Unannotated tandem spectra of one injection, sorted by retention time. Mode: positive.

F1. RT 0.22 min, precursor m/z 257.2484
194.942/100
84.960/33
166.946/30
176.934/26
161.968/18
165.066/16
120.989/15
178.931/14
174.985/14
125.014/13
86.992/11
155.023/11
178.968/11
192.004/11
159.919/10
175.053/10
212.953/10
89.063/10
190.882/10
195.943/9
215.960/9
158.921/9
102.967/9
123.014/9
188.938/8
184.962/8
146.920/7
174.940/7

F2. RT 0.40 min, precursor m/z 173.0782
84.959/100
173.079/69
102.970/64
120.985/37
98.949/21
153.989/19
89.943/17
90.950/17
109.105/17
144.901/17
122.907/16
85.079/16
120.947/16
86.063/15
116.965/15
108.916/14
122.019/13
129.938/12
127.971/11
100.993/10
166.017/8
85.037/6

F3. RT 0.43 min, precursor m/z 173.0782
84.959/100
90.905/22
98.977/20
126.944/14
123.080/13
114.975/13
118.948/13
128.018/12
144.981/12
131.008/11
128.956/10
132.044/10
85.012/8
126.921/8
130.968/8
102.969/7
153.100/7
109.962/5

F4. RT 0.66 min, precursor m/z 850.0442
808.002/100
850.044/24
245.938/14
809.005/14
431.941/13
675.985/13
543.955/13
409.954/11
694.001/11
449.960/11
810.001/10
246.920/9
92.032/9
138.043/8
317.931/8
266.922/8
117.991/7
248.913/7
339.923/7
373.049/6
243.935/6
388.048/6
623.725/6
237.927/6
255.982/6
581.974/6
245.976/6
327.976/6

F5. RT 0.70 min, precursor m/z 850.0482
807.998/100
809.008/24
245.937/17
675.981/15
95.010/11
247.932/10
359.954/10
299.920/9
175.993/8
319.931/8
543.955/8
256.970/8
418.851/8
694.001/7
850.045/7
206.993/7
108.032/6
388.993/6
339.942/6
281.949/6
412.942/6
123.997/6
151.006/6
236.954/6
451.954/5
154.998/5
234.002/5
246.926/5

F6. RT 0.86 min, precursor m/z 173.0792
84.960/100
173.082/38
102.970/31
126.964/20
146.970/18
109.957/18
81.072/17
88.076/17
154.947/17
161.051/17
90.907/16
140.946/16
96.993/12
116.961/12
142.966/12
111.956/11
103.954/11
118.943/11
130.931/10
121.957/9
120.977/9
171.055/9
113.940/8
108.911/8
122.015/8
84.051/6

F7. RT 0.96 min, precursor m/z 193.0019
123.967/100
102.972/42
84.960/40
107.048/37
107.960/36
135.042/31
90.948/25
134.975/24
107.076/21
144.957/21
138.021/20
101.940/19
188.027/19
95.048/18
133.105/18
183.022/17
151.974/17
100.989/15
178.136/15
186.932/15
146.053/14
164.986/14
163.016/14
111.945/13
132.905/13
105.033/12
146.998/12
120.976/12

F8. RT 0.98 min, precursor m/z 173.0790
84.959/100
102.970/17
173.078/13
132.962/8
83.089/7
83.930/7
99.007/6
92.898/6
138.988/5
120.022/5
104.008/5
120.979/5
112.943/5
126.092/4
88.014/4

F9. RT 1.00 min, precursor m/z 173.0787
84.959/100
81.069/23
173.081/21
90.903/15
138.993/10
77.004/9
120.979/9
153.022/9
136.952/8
149.960/8
169.933/8
122.022/8
113.942/8
109.098/7
108.914/7
167.969/7
145.039/7
169.988/6

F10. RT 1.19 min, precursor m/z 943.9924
943.998/100
673.055/13
245.937/13
400.419/13
343.947/11
114.067/10
631.977/10
304.947/9
552.894/9
628.805/9
124.965/9
817.520/9
319.165/8
589.291/8
233.976/8
631.929/8
751.970/8
470.442/7
789.053/7
659.841/7
437.991/7
511.222/6
259.103/6
910.920/6
430.755/6
500.902/6
902.306/6
880.548/5

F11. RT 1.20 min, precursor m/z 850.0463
808.002/100
809.011/24
675.978/20
245.936/16
563.970/13
319.938/9
227.961/8
543.954/8
655.984/8
451.956/7
411.937/7
810.005/7
553.951/6
412.928/6
230.890/6
317.935/6
702.583/6
482.004/5
246.934/5
431.945/5
567.959/5
183.955/5
258.988/5
337.944/5
429.726/5
678.079/5
236.956/5
276.977/5

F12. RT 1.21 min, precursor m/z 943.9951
943.996/100
922.733/14
403.788/13
797.024/13
617.339/12
272.024/12
462.433/10
472.777/10
290.878/9
545.953/8
290.949/8
631.025/8
656.692/4

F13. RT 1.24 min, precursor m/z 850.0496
808.005/100
809.006/17
245.938/16
319.935/15
675.986/14
248.915/10
236.962/9
676.991/9
92.031/9
266.927/8
317.941/8
583.974/8
175.986/8
99.997/8
451.952/7
693.996/6
238.963/6
233.983/6
635.977/6
246.923/6
544.968/6
640.932/6
399.005/5
95.012/5
429.857/5
439.998/5
237.947/5
263.962/4

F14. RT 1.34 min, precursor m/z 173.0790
84.960/100
102.969/21
128.937/20
90.905/13
138.995/12
90.974/10
118.948/10
149.942/10
105.034/9
117.069/8
78.952/8
122.021/8
104.956/8
120.983/7
99.002/7
125.959/7
173.077/7
132.956/6
167.951/6
124.961/4
118.920/4

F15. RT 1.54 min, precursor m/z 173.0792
84.959/100
102.971/43
126.950/19
97.021/18
150.015/17
145.074/16
113.943/14
155.110/14
167.953/14
100.990/14
155.039/14
118.905/13
144.981/13
105.000/13
140.021/13
146.948/12
95.083/11
85.940/11
123.013/10
100.950/10
114.980/10
148.940/10
88.016/9
120.983/8
80.939/8
101.024/7

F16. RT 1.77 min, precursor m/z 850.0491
808.002/100
675.983/16
246.923/13
543.959/11
809.010/9
319.942/7
850.051/7
247.926/7
563.973/7
523.959/7
693.977/7
90.017/6
337.946/6
451.954/6
95.015/6
194.000/5
810.018/5
254.974/5
676.992/5
431.950/5
411.936/4

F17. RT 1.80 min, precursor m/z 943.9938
943.996/100
280.902/15
514.344/13
260.102/11
246.017/10
484.700/10
624.229/10
789.949/10
352.795/10
588.887/9
929.496/9
814.648/9
887.658/9
901.991/6
742.844/6
712.394/4

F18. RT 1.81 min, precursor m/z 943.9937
943.996/100
439.237/17
685.680/16
529.980/15
532.703/14
453.316/13
484.660/13
398.936/12
562.268/12
173.021/12
533.241/12
475.157/11
434.254/10
477.853/10
815.642/10
327.175/9
355.193/9
523.848/9
535.237/9
871.812/9
412.018/7
534.148/7
637.717/7
783.078/7
530.132/6
576.814/6
735.387/5

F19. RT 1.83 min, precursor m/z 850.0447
808.003/100
809.010/17
543.961/17
245.944/13
319.932/13
675.976/13
850.038/10
155.981/8
175.985/7
409.942/7
431.947/7
563.971/7
523.956/6
469.959/6
695.982/6
151.991/5
317.936/5
369.695/5
240.978/5
810.004/5
468.023/5
655.981/5
632.188/5
646.722/5
153.004/5
244.923/5
252.974/5
421.198/5

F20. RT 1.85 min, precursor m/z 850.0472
808.002/100
809.003/26
675.985/15
299.928/11
655.976/9
431.945/9
185.951/8
256.968/7
563.973/7
245.935/7
850.050/7
543.961/6
320.923/5
153.014/5
173.983/4
247.013/4
387.907/4
134.992/4

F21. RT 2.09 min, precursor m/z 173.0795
84.960/100
86.993/13
140.916/12
148.940/12
102.972/10
114.952/10
140.011/10
85.946/10
120.986/10
150.943/10
85.963/8
173.083/8
102.961/7
126.940/7
109.959/7

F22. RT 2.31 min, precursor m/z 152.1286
118.033/100
137.076/100
129.977/98
82.013/90
79.054/79
95.060/73
146.997/73
81.055/67
134.057/62
134.972/58
106.062/56
112.990/56
137.151/50
88.953/46
115.940/42

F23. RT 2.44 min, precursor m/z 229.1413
229.141/100
111.051/12
115.005/10
121.030/9
137.129/9
94.079/9
181.960/9
158.992/8
163.936/8
129.966/8
166.984/7
127.030/7
221.069/7
81.034/7
118.948/7
125.108/7
185.127/7
83.044/6
148.972/6
136.952/5
145.957/4

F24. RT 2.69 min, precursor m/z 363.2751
171.014/100
153.002/31
137.008/30
155.020/23
172.016/19
156.998/15
95.084/12
121.011/9
122.998/9
202.925/8
139.029/6
93.035/5
129.067/5
146.996/5
75.027/5
121.104/5
85.065/5
119.085/5
138.989/5
141.006/5
173.950/5
179.034/5
121.065/5
193.043/5
146.045/4
225.125/4
97.063/4
111.032/4

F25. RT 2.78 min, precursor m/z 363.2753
171.014/100
155.019/44
137.009/34
153.004/25
157.000/12
363.275/8
121.014/7
172.016/7
138.011/6
173.019/5
111.082/5
107.083/5
104.981/5
93.034/5
154.003/4
120.089/4
172.994/4

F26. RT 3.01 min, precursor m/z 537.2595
123.055/100
119.085/66
107.085/17
415.209/13
86.100/11
184.074/11
120.089/8
81.072/7
105.073/6
79.053/6
103.057/6
135.080/5
281.136/5
124.090/5
279.175/5
109.066/5
106.034/4
95.048/4
377.236/4
115.052/4

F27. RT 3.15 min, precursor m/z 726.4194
184.074/100
86.096/18
125.000/15
185.077/6
726.422/5

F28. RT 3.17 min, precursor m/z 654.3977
184.074/100
86.097/36
125.000/27
185.075/5

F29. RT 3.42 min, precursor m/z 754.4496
184.073/100
86.096/19
125.000/14
185.078/5
754.448/4

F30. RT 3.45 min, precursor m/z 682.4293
184.073/100
86.096/28
125.000/26
185.077/8

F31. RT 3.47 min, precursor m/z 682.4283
184.073/100
86.096/31
125.000/22
185.076/9

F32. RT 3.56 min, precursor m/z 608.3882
184.074/100
86.096/44
125.000/35
185.078/8
608.389/6

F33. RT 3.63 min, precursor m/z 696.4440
184.074/100
86.096/33
125.000/21
185.077/5

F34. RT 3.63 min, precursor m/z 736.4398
184.073/100
86.096/27
125.000/21

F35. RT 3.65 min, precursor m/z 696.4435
184.073/100
86.097/31
124.999/22
185.076/6

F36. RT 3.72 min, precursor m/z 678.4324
184.073/100
86.097/31
125.000/28
185.077/6

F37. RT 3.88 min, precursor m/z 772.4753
184.074/100
86.097/22
124.999/20
185.076/7
772.477/5

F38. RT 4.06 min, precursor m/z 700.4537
184.074/100
86.096/31
125.001/24
98.985/6
185.076/5
517.384/5
561.416/5
81.070/4
87.100/4

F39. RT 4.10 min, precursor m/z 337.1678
189.006/100
142.998/92
140.985/80
149.008/76
131.001/72
169.009/50
128.982/49
116.982/42
183.031/42
174.989/41
167.000/41
335.172/37
156.996/36
144.991/32
164.999/29
154.998/27
170.999/26
184.985/26
144.006/26
185.013/25
239.057/25
153.001/25
161.009/25
132.994/24
205.020/23
191.002/21
81.067/21
198.998/21

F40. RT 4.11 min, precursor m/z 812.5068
184.073/100
86.096/24
125.000/15
185.077/9
81.069/4

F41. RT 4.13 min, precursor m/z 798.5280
184.074/100
86.097/21
125.000/15
185.077/5

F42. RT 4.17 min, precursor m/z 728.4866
184.074/100
86.097/32
124.999/18
185.076/4

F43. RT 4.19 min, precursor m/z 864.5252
184.074/100
86.096/20
124.999/15
185.076/5

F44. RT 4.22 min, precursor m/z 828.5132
184.074/100
86.096/23
125.000/14
185.077/6

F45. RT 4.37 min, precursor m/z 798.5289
184.073/100
86.096/20
125.000/17
185.077/7

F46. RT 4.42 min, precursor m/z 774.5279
184.073/100
86.096/24
125.000/14
185.077/6

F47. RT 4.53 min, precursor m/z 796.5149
184.074/100
86.096/19
125.000/16
185.077/12
186.079/5
95.085/5

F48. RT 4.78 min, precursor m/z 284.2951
284.299/100
84.080/35
152.058/16
79.054/14
83.087/14
266.280/14
267.197/14
208.886/13
279.906/12
171.077/11
221.895/10
281.904/9
240.268/8
246.904/8
193.161/8
219.183/5

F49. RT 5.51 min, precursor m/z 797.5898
184.073/100
86.096/19
124.999/17
185.076/9
652.536/4

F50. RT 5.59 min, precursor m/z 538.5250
264.271/100
82.066/28
282.280/13
96.083/11
79.056/10
252.268/9
520.513/8
265.278/6
95.073/6
266.288/5

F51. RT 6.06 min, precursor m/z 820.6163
184.074/100
86.097/21
124.999/13
185.077/7

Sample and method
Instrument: maXis
Preparation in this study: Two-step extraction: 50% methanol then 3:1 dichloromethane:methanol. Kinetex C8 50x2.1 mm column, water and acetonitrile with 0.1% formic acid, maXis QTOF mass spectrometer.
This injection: run type: pooled QC
Project: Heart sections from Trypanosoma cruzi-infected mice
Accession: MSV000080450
